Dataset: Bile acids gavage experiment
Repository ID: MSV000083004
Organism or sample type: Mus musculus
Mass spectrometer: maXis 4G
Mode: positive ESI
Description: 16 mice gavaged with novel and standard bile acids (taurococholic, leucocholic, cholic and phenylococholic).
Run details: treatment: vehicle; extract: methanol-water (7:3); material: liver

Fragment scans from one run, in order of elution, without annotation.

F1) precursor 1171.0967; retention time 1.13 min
ABUNDANT at m/z 250.092.
LESS ABUNDANT at m/z 136.064; 251.094.
LOW ABUNDANCE at m/z 285.072; 307.057; 464.077; 632.141.

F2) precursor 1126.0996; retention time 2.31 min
ABUNDANT at m/z 188.069; 205.096.
LESS ABUNDANT at m/z 189.077; 227.079; 922.017.
LOW ABUNDANCE at m/z 118.055; 206.095; 299.118; 716.632; 852.144; 872.754; 923.033.

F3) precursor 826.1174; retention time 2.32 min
ABUNDANT at m/z 188.071; 205.096; 622.029.
LESS ABUNDANT at m/z 159.090; 206.096; 623.025; 624.037.
LOW ABUNDANCE at m/z 147.063; 189.078; 194.070; 205.052; 279.064; 352.045; 540.004; 613.238.

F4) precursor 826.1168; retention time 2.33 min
ABUNDANT at m/z 188.071; 205.097; 622.029.
LESS ABUNDANT at m/z 146.061; 206.104; 623.036.
LOW ABUNDANCE at m/z 118.064; 144.078; 189.073; 190.079; 204.055; 207.094; 227.077; 286.986; 335.054; 478.216; 624.028; 644.032; 644.144.

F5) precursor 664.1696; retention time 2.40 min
ABUNDANT at m/z 293.096; 437.151; 566.195.
LESS ABUNDANT at m/z 177.033; 184.097; 231.042; 259.107; 261.123; 288.058; 294.097; 306.071; 359.104; 438.155; 439.143; 503.150; 535.131; 548.180; 567.199; 568.191; 622.032; 664.172.
LOW ABUNDANCE at m/z 142.089; 155.086; 159.059; 175.053; 254.061; 289.047; 308.076; 335.082; 357.097; 362.071; 419.141; 454.138; 491.160; 536.129; 589.135.

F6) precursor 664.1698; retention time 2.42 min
ABUNDANT at m/z 293.097; 437.150; 566.193.
LESS ABUNDANT at m/z 159.061; 177.033; 184.095; 231.042; 254.061; 259.110; 261.125; 294.098; 306.075; 325.098; 335.083; 359.104; 419.134; 438.152; 439.146; 491.158; 503.161; 535.128; 548.183; 567.196; 568.193; 664.168.
LOW ABUNDANCE at m/z 142.088; 183.042; 199.072; 288.065; 295.092; 334.123; 357.088; 536.137; 549.187; 589.141; 622.021.

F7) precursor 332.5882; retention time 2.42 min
ABUNDANT at m/z 84.046; 142.083; 177.032; 184.095; 261.125; 292.089.
LESS ABUNDANT at m/z 130.053; 130.088; 137.060; 140.019; 142.051; 144.098; 146.007; 149.072; 157.113; 159.058; 169.067; 175.047; 180.035; 181.100; 197.053; 204.041; 208.997; 213.074; 213.124; 226.112; 231.045; 243.037; 245.055; 257.076; 259.109; 260.115; 262.127; 263.129; 291.081; 293.092.

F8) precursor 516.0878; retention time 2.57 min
ABUNDANT at m/z 136.062.
LESS ABUNDANT at m/z 110.072; 114.059; 137.062; 152.073; 156.074; 169.097; 173.091; 175.119; 197.128; 210.076; 244.128; 383.208; 415.059; 428.033; 429.023; 442.716; 454.720; 516.087.
LOW ABUNDANCE at m/z 128.043; 130.105; 138.066; 164.068; 200.148; 202.134; 218.100; 231.053; 240.135; 250.090; 272.164; 447.092; 458.057.

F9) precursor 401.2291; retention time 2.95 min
ABUNDANT at m/z 129.102.
LESS ABUNDANT at m/z 84.046; 84.082; 86.096; 102.059; 104.054; 114.053; 115.061; 124.109; 126.098; 130.052; 136.060; 136.082; 141.109; 152.114; 153.109; 168.103; 173.090; 174.074; 182.097; 184.129; 196.128; 201.122; 202.107; 203.112; 211.151; 216.139; 226.155; 227.063; 230.150; 240.133; 245.072; 261.154; 297.192; 300.183; 361.177.

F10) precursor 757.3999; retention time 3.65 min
ABUNDANT at m/z 284.158; 383.228.
LESS ABUNDANT at m/z 110.075; 126.128; 129.106; 133.063; 134.084; 136.057; 140.064; 171.114; 173.099; 174.061; 185.091; 190.090; 212.108; 213.160; 215.137; 226.114; 236.102; 237.122; 243.135; 244.093; 256.167; 270.183; 285.166; 342.206; 357.151; 384.222; 414.173; 445.226; 469.176; 496.315; 497.310; 504.230; 504.341; 611.311.

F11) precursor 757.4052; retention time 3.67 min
ABUNDANT at m/z 284.158; 383.226.
LESS ABUNDANT at m/z 185.091; 243.135; 244.091; 256.164; 262.103; 285.164; 384.230; 496.310; 497.322.
LOW ABUNDANCE at m/z 129.099; 133.063; 155.082; 167.081; 171.107; 185.162; 186.093; 213.163; 214.163; 215.137; 244.129; 263.108; 270.175; 286.171; 342.201; 355.230; 375.198; 376.195; 626.349.

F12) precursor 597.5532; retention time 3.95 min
ABUNDANT at m/z 221.127.
LESS ABUNDANT at m/z 120.082; 129.102; 199.108; 201.126; 222.129; 226.118; 226.166; 249.120; 331.157; 474.285; 574.273.
LOW ABUNDANCE at m/z 84.046; 116.070; 171.112; 173.060; 175.068; 176.106; 177.106; 186.093; 213.083; 213.121; 217.076; 221.087; 231.143; 233.147; 315.132; 328.159; 376.176; 379.863; 391.210; 457.230; 459.283; 461.202; 489.253; 566.265.

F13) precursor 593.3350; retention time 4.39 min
ABUNDANT at m/z 343.164; 344.171; 554.247.
LESS ABUNDANT at m/z 345.172; 468.241; 469.250; 470.243; 536.235; 555.241; 572.263; 593.331.
LOW ABUNDANCE at m/z 136.082; 143.080; 174.053; 178.089; 226.060; 303.155; 346.178; 366.267; 466.224; 467.187; 490.169; 504.187; 533.172.

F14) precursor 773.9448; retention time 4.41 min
ABUNDANT at m/z 480.276; 481.282; 498.284.
LESS ABUNDANT at m/z 462.258; 463.268; 482.280; 499.289; 516.299.
LOW ABUNDANCE at m/z 95.071; 126.017; 126.061; 319.247; 337.254; 355.271; 438.726; 450.258; 453.287; 461.290; 464.280; 471.245; 474.190; 483.274; 484.286; 500.295; 517.288; 518.303.

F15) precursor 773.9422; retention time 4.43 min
ABUNDANT at m/z 462.270; 480.276; 481.282; 498.282.
LESS ABUNDANT at m/z 337.248; 463.266; 482.280; 499.288; 500.291.
LOW ABUNDANCE at m/z 120.082; 126.022; 186.122; 199.087; 236.098; 258.143; 319.222; 339.205; 339.260; 344.185; 409.231; 464.254; 480.204; 516.307; 517.310.

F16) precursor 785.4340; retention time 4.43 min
ABUNDANT at m/z 480.277; 481.280; 538.283.
LESS ABUNDANT at m/z 355.256; 462.266; 463.270; 482.280; 483.270; 498.291; 499.290; 503.291; 516.303; 517.303; 520.274; 533.322; 539.281.
LOW ABUNDANCE at m/z 110.070; 125.998; 159.118; 226.117; 315.160; 393.187; 481.134; 514.280; 539.224.

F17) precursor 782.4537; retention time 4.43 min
ABUNDANT at m/z 462.266; 480.274; 481.281; 498.287.
LESS ABUNDANT at m/z 207.105; 224.034; 233.092; 276.123; 463.264; 482.284; 498.225; 499.289; 516.294; 517.290; 520.270; 533.327; 538.280; 539.287; 540.274; 695.240; 748.360.
LOW ABUNDANCE at m/z 480.194; 518.295; 571.209.

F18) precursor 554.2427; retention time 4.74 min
ABUNDANT at m/z 148.005; 554.245.
LESS ABUNDANT at m/z 395.255; 413.265; 462.260; 484.246; 485.249; 502.259; 518.219; 520.272; 536.227; 538.286.
LOW ABUNDANCE at m/z 99.050; 146.104; 184.073; 208.063; 253.194; 319.236; 337.256; 359.232; 395.207; 396.253; 414.264; 463.289; 486.260; 500.197; 501.229; 503.260; 521.271; 522.276; 533.194; 537.243; 538.231; 539.284; 551.221; 552.204.

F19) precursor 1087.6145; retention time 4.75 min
ABUNDANT at m/z 538.277; 1053.568; 1054.572; 1075.558.
LESS ABUNDANT at m/z 285.168; 462.259; 463.272; 464.261; 480.275; 498.289; 516.295; 517.293; 533.332; 534.196; 534.318; 535.328; 538.201; 539.291; 540.285; 551.192; 552.192; 560.264; 1031.620; 1032.616; 1033.491; 1051.539; 1055.578; 1056.576; 1067.494; 1068.532; 1069.528; 1070.532; 1076.551; 1077.534; 1084.523; 1085.506.

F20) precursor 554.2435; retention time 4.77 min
ABUNDANT at m/z 148.004; 554.245.
LESS ABUNDANT at m/z 395.253; 413.269; 462.266; 484.248; 502.257; 520.268; 536.235; 538.276.
LOW ABUNDANCE at m/z 86.098; 150.001; 253.185; 319.243; 337.248; 359.230; 368.192; 396.260; 414.275; 422.338; 436.289; 485.259; 486.242; 500.223; 503.262; 516.210; 517.198; 518.155; 518.228; 521.170; 521.267; 536.146; 537.245; 539.285; 540.280; 551.194.

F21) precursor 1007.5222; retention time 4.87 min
ABUNDANT at m/z 492.235; 493.237.
LESS ABUNDANT at m/z 462.265; 494.233; 498.281; 560.264; 944.005.
LOW ABUNDANCE at m/z 175.148; 176.038; 187.110; 245.109; 338.135; 387.163; 462.492; 464.261; 471.243; 480.274; 514.219; 515.122; 602.189; 664.095; 725.157; 738.065; 887.381; 909.586.

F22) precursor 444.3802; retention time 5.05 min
ABUNDANT at m/z 444.380.
LESS ABUNDANT at m/z 107.088; 110.099; 161.131; 185.133; 189.163; 222.222; 232.169; 260.197; 262.215; 262.254; 442.380.
LOW ABUNDANCE at m/z 136.062; 168.980; 179.067; 192.968; 223.091; 241.164; 264.110; 426.368; 428.381.

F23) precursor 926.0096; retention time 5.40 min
ABUNDANT at m/z 922.010; 923.020.
LESS ABUNDANT at m/z 119.050; 136.073; 159.092; 199.932; 219.083; 245.124; 301.112; 486.262; 500.284; 515.234; 522.290; 525.229; 533.301; 547.235; 643.987; 654.380; 922.908; 924.021.
LOW ABUNDANCE at m/z 132.085; 211.138; 224.092; 269.105; 308.092; 481.170; 516.109; 545.222; 710.249; 923.922.

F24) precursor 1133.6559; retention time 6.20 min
ABUNDANT at m/z 494.320; 495.325.
LESS ABUNDANT at m/z 104.108; 184.076; 496.328; 516.304; 517.293.
LOW ABUNDANCE at m/z 86.095; 320.255; 457.223; 476.336; 485.208; 494.246; 518.320; 564.309; 580.303.

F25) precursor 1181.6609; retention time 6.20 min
ABUNDANT at m/z 494.321; 516.306.
LESS ABUNDANT at m/z 495.322; 517.309; 518.315.
LOW ABUNDANCE at m/z 104.105; 476.313; 496.326; 519.313.

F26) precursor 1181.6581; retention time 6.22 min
ABUNDANT at m/z 494.323; 495.325; 516.301.
LESS ABUNDANT at m/z 517.310; 518.316.
LOW ABUNDANCE at m/z 184.073; 476.311; 496.340; 519.319.

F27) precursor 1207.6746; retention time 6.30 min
ABUNDANT at m/z 184.075; 520.336; 521.343.
LESS ABUNDANT at m/z 542.319; 543.319.
LOW ABUNDANCE at m/z 104.107; 185.076; 483.240; 520.503; 522.342; 544.324; 681.318; 710.310; 1201.974.

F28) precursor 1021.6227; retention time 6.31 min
ABUNDANT at m/z 184.074; 520.338; 521.340.
LESS ABUNDANT at m/z 542.317.
LOW ABUNDANCE at m/z 104.108; 185.074; 494.329; 502.329; 504.308; 522.346; 543.328; 566.326.

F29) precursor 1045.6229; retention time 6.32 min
ABUNDANT at m/z 184.073; 520.338; 521.341.
LESS ABUNDANT at m/z 185.078; 522.343; 542.320; 543.323; 544.335.
LOW ABUNDANCE at m/z 545.342; 566.319; 1041.701.

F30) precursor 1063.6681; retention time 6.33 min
ABUNDANT at m/z 184.073; 520.339; 544.338; 1063.677.
LESS ABUNDANT at m/z 185.078; 521.341; 542.316; 545.341; 566.317; 590.323.
LOW ABUNDANCE at m/z 198.090; 483.251; 522.346; 535.368; 543.323; 567.329; 568.337; 569.338; 1061.645.

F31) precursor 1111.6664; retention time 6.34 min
ABUNDANT at m/z 184.072; 544.337; 545.339; 566.319; 568.337; 569.340; 590.321; 1111.673.
LESS ABUNDANT at m/z 185.077; 542.321; 543.324; 567.324; 591.321; 1109.652.
LOW ABUNDANCE at m/z 104.109; 483.248; 507.246; 520.332; 526.329; 531.242; 546.346; 570.348; 592.320.

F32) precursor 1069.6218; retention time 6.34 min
ABUNDANT at m/z 184.073; 544.337; 568.340.
LESS ABUNDANT at m/z 185.074; 545.344; 546.346; 566.316; 567.328; 569.338; 590.322; 591.325.
LOW ABUNDANCE at m/z 104.112; 120.079; 507.237; 520.333; 521.342; 542.322; 543.325; 570.344.

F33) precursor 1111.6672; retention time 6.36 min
ABUNDANT at m/z 184.073; 542.319; 544.342; 566.323; 568.335; 569.337; 590.319; 1111.674.
LESS ABUNDANT at m/z 104.109; 185.077; 531.248; 543.327; 545.330; 546.349; 567.328; 568.288; 591.325; 1109.660.
LOW ABUNDANCE at m/z 86.101; 146.984; 206.101; 327.074; 483.256; 484.256; 502.285; 507.241; 508.296; 520.346; 532.246; 542.253; 548.283; 558.352; 569.272; 570.334; 612.806; 638.309.

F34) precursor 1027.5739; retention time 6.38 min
ABUNDANT at m/z 502.290; 526.291; 527.295.
LESS ABUNDANT at m/z 184.072; 361.272; 385.271; 386.272; 484.278; 503.292; 508.280; 520.338; 521.342; 522.345; 524.274.
LOW ABUNDANCE at m/z 173.021; 198.053; 216.063; 354.275; 362.277; 485.283; 509.285; 525.274; 528.295; 542.319.

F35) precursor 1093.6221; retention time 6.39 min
ABUNDANT at m/z 520.337; 568.339; 569.341.
LESS ABUNDANT at m/z 104.108; 184.072; 521.339; 522.346; 542.318; 566.318; 570.343; 590.316; 1089.668.
LOW ABUNDANCE at m/z 105.111; 543.324; 544.336; 545.336; 567.319; 591.319; 1088.683; 1090.682.

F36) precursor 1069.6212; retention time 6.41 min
ABUNDANT at m/z 520.338; 544.338; 545.341; 568.338; 569.340.
LESS ABUNDANT at m/z 104.108; 184.072; 521.338; 522.341; 542.321; 546.345; 570.341; 1065.673; 1066.680.
LOW ABUNDANCE at m/z 523.363; 526.323; 543.319; 547.347; 550.326; 566.325; 567.319; 1064.673.

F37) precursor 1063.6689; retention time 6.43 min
ABUNDANT at m/z 520.337; 521.340; 544.337; 545.341; 1063.672.
LESS ABUNDANT at m/z 104.107; 184.072; 542.321.
LOW ABUNDANCE at m/z 502.331; 522.343; 526.329; 534.353; 543.322; 546.345; 566.320; 623.437; 647.438; 1061.659.

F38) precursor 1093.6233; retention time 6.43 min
ABUNDANT at m/z 520.339; 544.338; 545.340; 568.336; 569.341.
LESS ABUNDANT at m/z 104.107; 184.073; 521.339; 522.348; 542.314; 546.345; 566.320; 567.325; 570.340; 590.317; 591.320; 1089.676.
LOW ABUNDANCE at m/z 105.112; 502.327; 523.342; 526.286; 526.325; 545.291; 547.344; 549.271; 550.324; 1088.682; 1090.661; 1090.712; 1091.694.

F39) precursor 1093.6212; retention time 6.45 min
ABUNDANT at m/z 104.107; 184.072; 520.339; 521.337; 542.317; 544.337; 545.343; 566.321; 568.336; 569.335; 570.345; 590.324.
LESS ABUNDANT at m/z 184.046; 196.065; 300.180; 361.267; 362.266; 385.271; 502.337; 507.245; 522.349; 523.337; 526.303; 527.307; 543.321; 546.340; 547.354; 548.276; 550.321; 567.347; 568.273; 591.329; 849.243; 1088.643; 1089.720; 1090.674.

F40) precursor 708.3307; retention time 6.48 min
ABUNDANT at m/z 166.051; 184.070; 196.059; 214.072; 361.271.
LESS ABUNDANT at m/z 88.038; 102.058; 108.044; 112.041; 120.046; 124.044; 129.055; 150.060; 154.077; 155.010; 160.059; 167.051; 168.066; 170.082; 187.146; 197.049; 232.078; 362.236; 362.276; 363.274; 368.084; 507.250; 518.316; 519.337.
